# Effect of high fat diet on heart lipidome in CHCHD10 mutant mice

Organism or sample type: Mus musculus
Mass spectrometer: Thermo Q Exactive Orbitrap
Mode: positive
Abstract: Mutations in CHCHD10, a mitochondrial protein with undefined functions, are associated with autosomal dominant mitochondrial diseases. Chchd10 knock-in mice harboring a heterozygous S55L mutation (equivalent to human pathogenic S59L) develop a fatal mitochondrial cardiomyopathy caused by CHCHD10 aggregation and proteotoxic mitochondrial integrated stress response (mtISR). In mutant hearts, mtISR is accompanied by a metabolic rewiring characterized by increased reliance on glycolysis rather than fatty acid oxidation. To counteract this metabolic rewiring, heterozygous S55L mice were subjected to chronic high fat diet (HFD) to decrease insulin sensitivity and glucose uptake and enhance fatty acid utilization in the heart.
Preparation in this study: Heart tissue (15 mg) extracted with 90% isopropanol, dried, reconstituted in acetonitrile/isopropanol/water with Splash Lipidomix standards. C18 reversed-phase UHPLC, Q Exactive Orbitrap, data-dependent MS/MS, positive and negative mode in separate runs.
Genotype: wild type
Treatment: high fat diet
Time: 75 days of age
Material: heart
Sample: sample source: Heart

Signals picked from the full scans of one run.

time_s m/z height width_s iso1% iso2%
327 452.2756 1.4e6 8 - -
327 546.2558 9.9e5 7 - -
328 576.2681 6.3e5 6 - -
330 661.3247 3.7e5 6 - -
331 282.2783 6.0e6 7 19 -
331 300.2889 3.2e6 8 22 -
331 556.2941 3.1e5 9 - -
332 639.3424 1.7e6 8 30 -
332 610.3087 7.0e5 16 - -
332 573.3022 5.5e5 8 42 -
332 512.3941 3.5e5 5 - -
332 505.3293 3.2e5 9 - -
333 337.2727 2.3e6 8 25 -
333 303.2311 2.2e6 8 26 -
333 997.6220 1.5e6 6 53 -
333 502.3268 1.1e6 10 - -
333 1089.6828 1.1e6 7 - -
333 593.3000 1.0e6 9 35 -
333 1019.6047 9.4e5 6 51 -
333 627.2977 8.6e5 9 28 -
333 548.3336 8.4e5 7 - -
333 651.4075 7.2e5 6 - -
333 862.5543 7.2e5 6 57 -
333 430.3519 5.8e5 14 27 -
333 412.3409 3.9e5 9 28 -
333 643.2718 3.4e5 9 - -
333 722.5040 3.4e5 7 - -
333 1091.6919 3.2e5 5 - -
333 353.2246 3.1e5 3 - -
333 505.2698 3.0e5 8 - -
333 534.3964 3.0e5 7 - -
334 528.3073 7.0e6 7 27 -
334 1061.6515 4.2e6 6 60 -
334 470.3846 2.8e6 7 47 -
334 1047.6378 7.3e5 6 47 -
334 539.3127 4.7e5 7 77 -
334 387.2886 4.5e5 6 - -
334 1077.6264 4.3e5 5 - -
334 675.4443 4.1e5 9 - -
334 979.5753 3.5e5 8 - -
334 483.2877 3.2e5 7 - -
335 586.3480 9.6e5 7 37 -
335 550.2884 9.1e5 7 - -
335 598.3478 8.6e5 7 48 -
335 662.2782 3.1e5 8 - -
337 450.3566 1.9e6 8 30 -
337 530.2861 1.3e6 7 20 -
337 509.3412 3.3e5 5 - -
338 482.3233 4.5e6 8 22 5
338 474.3574 5.9e5 7 - -
339 284.3304 2.0e6 8 24 -
339 569.3021 7.2e5 11 - -
339 329.2249 6.5e5 7 24 -
339 497.2426 3.0e5 7 - -
340 481.2701 8.8e5 7 21 -
340 459.2874 6.3e5 7 - -
341 584.3103 1.6e6 8 31 11
341 581.3073 1.2e6 8 23 -
341 621.3002 4.5e5 7 37 -
341 665.3584 3.5e5 8 34 -
341 1115.7010 3.5e5 6 82 -
341 704.4874 3.5e5 6 - -
341 1111.6674 3.3e5 6 - -
342 608.3099 5.1e6 8 40 -
342 599.3176 7.1e5 8 41 -
342 1139.7012 5.8e5 5 66 -
342 552.3429 3.8e5 7 - -
342 660.3236 2.9e5 8 52 -
344 500.2737 3.5e6 8 28 -
344 339.2886 3.4e6 8 19 3
344 562.3492 1.3e6 7 34 -
344 533.2837 9.7e5 8 - -
344 511.3025 8.9e5 8 29 -
344 522.2560 7.8e5 8 20 -
344 955.5753 4.8e5 6 54 -
344 677.3143 4.1e5 6 - -
344 493.2910 4.0e5 7 - -
344 460.2802 3.9e5 7 - -
345 596.3697 4.9e6 8 37 8
345 516.2493 5.5e5 7 24 -
345 618.3515 4.9e5 6 34 -
345 664.4286 3.7e5 7 41 -
345 800.5712 3.3e5 6 61 -
346 810.5981 1.5e6 5 - -
346 834.6000 9.4e5 5 - -
346 876.7980 5.5e5 41 - -
346 556.3022 5.5e5 8 35 -
346 874.7828 5.2e5 9 52 -
346 645.3318 4.9e5 8 37 -
346 902.8148 4.6e5 27 59 -
346 496.3993 3.9e5 8 31 -
346 900.7985 3.3e5 12 70 -
346 962.5709 3.1e5 5 - -
346 904.8287 2.9e5 28 61 -
347 494.3829 8.1e5 11 31 -
347 984.5525 3.6e5 5 61 -
348 485.2865 5.6e6 7 24 4
348 467.2761 5.3e6 7 24 4
348 508.3389 4.8e6 9 26 6
348 313.2729 4.7e6 7 19 -
348 507.2687 3.9e6 7 23 4
348 449.2651 2.4e6 7 25 5
348 529.2507 1.1e6 7 25 -
348 515.3831 8.2e5 7 26 -
348 523.2415 5.2e5 7 24 -
348 756.5450 5.0e5 8 51 -
348 456.3676 4.4e5 13 - -
348 595.3170 4.3e5 11 33 18
348 1013.5297 3.2e5 5 43 -
348 530.3440 3.1e5 5 - -
350 302.3046 2.6e6 8 19 -
350 284.2941 6.5e5 7 16 -
351 553.3268 5.6e5 8 30 -
351 531.3453 4.5e5 9 35 -
351 598.3490 4.4e5 8 36 -
352 504.3077 9.0e5 9 31 -
352 712.5189 8.4e5 7 39 10
353 550.2894 4.5e6 8 29 6
353 387.2886 1.1e6 8 26 -
353 566.2639 9.4e5 7 23 12
353 572.2716 8.7e5 8 34 -
353 1055.6070 5.5e5 5 44 -
353 412.3412 4.9e5 9 26 -
354 504.3434 8.3e5 8 - -
355 342.3360 1.6e6 7 25 -
355 476.3728 1.3e6 7 32 8
355 668.4932 8.2e5 8 43 -
355 493.2918 4.3e5 9 - -
357 534.2948 3.7e6 7 26 7
357 270.3149 2.0e6 8 17 -
357 365.3044 6.0e5 8 27 -
357 586.3078 3.2e5 8 26 -
359 450.3569 6.7e6 9 32 4
359 624.4669 8.8e5 7 38 -
359 256.2993 8.0e5 8 21 -
359 621.3322 3.2e5 9 - -
359 466.2924 3.2e5 8 40 -
360 506.3598 5.1e5 7 31 -
360 491.2921 4.1e5 8 33 -
360 732.5451 3.8e5 8 25 -
360 483.2854 3.4e5 7 - -
361 594.3520 3.0e6 8 33 11
361 610.3262 1.1e6 8 31 -
361 388.3411 6.3e5 191 - -
362 368.3516 4.3e6 8 26 3
362 438.3571 3.6e5 8 35 -
362 556.3028 3.3e5 7 - -
364 580.4410 7.5e5 6 48 -
364 606.3067 4.8e5 6 - -
364 614.4825 4.0e5 24 29 -
365 551.3804 1.9e6 6 31 -
365 629.3144 1.1e6 5 24 -
365 612.3232 1.0e6 6 28 -
365 567.3539 7.7e5 5 - -
365 664.2953 4.8e5 4 - -
365 645.2879 3.3e5 5 - -
365 420.3314 3.0e5 18 - -
366 1065.6837 3.4e6 5 68 -
366 528.3917 1.4e6 7 - -
366 1050.7448 9.5e5 5 - -
367 504.3432 1.3e6 8 37 -
368 1055.6404 2.2e6 6 53 -
368 462.2972 1.8e6 9 - -
368 536.2931 1.2e6 14 - -
368 414.3570 8.0e5 12 - -
369 1026.6583 1.9e6 7 92 -
369 939.6981 1.4e6 7 79 -
369 1067.6980 1.4e6 9 55 -
369 762.9770 1.3e6 7 - -
369 778.9936 1.2e6 7 73 -
369 1011.1452 1.2e6 5 - -
369 313.2730 8.2e5 5 - -
371 478.3279 5.1e6 9 38 8
371 1014.1529 3.5e6 7 30 -
371 515.3123 2.1e6 8 60 -
371 1018.1273 1.4e6 5 191 -
371 580.2913 1.2e6 10 - -
371 1044.5815 9.7e5 6 - -
371 580.3597 8.3e5 14 - -
372 1029.6252 7.0e6 7 55 33
372 965.7138 4.0e6 6 40 -
372 586.3072 1.5e6 10 - -
372 1002.6561 1.3e6 6 115 -
372 524.2990 1.1e6 8 - -
372 1098.6287 8.9e5 8 - -
372 651.4439 6.5e5 12 - -
373 530.3227 3.3e6 8 22 -
373 765.9853 2.5e6 8 95 -
373 763.4789 1.4e6 6 - -
373 947.7018 1.0e6 7 - -
373 523.2962 7.0e5 6 - -
373 627.4068 6.3e5 10 - -
373 438.3771 5.7e5 5 - -
374 603.2975 1.0e6 12 - -
375 600.4664 6.4e5 5 - -
375 596.2613 4.6e5 6 - -
376 1023.7234 1.5e6 7 - -
376 1062.6836 1.2e6 6 - -
376 619.3666 6.9e5 6 - -
378 1079.7702 3.2e6 6 64 20
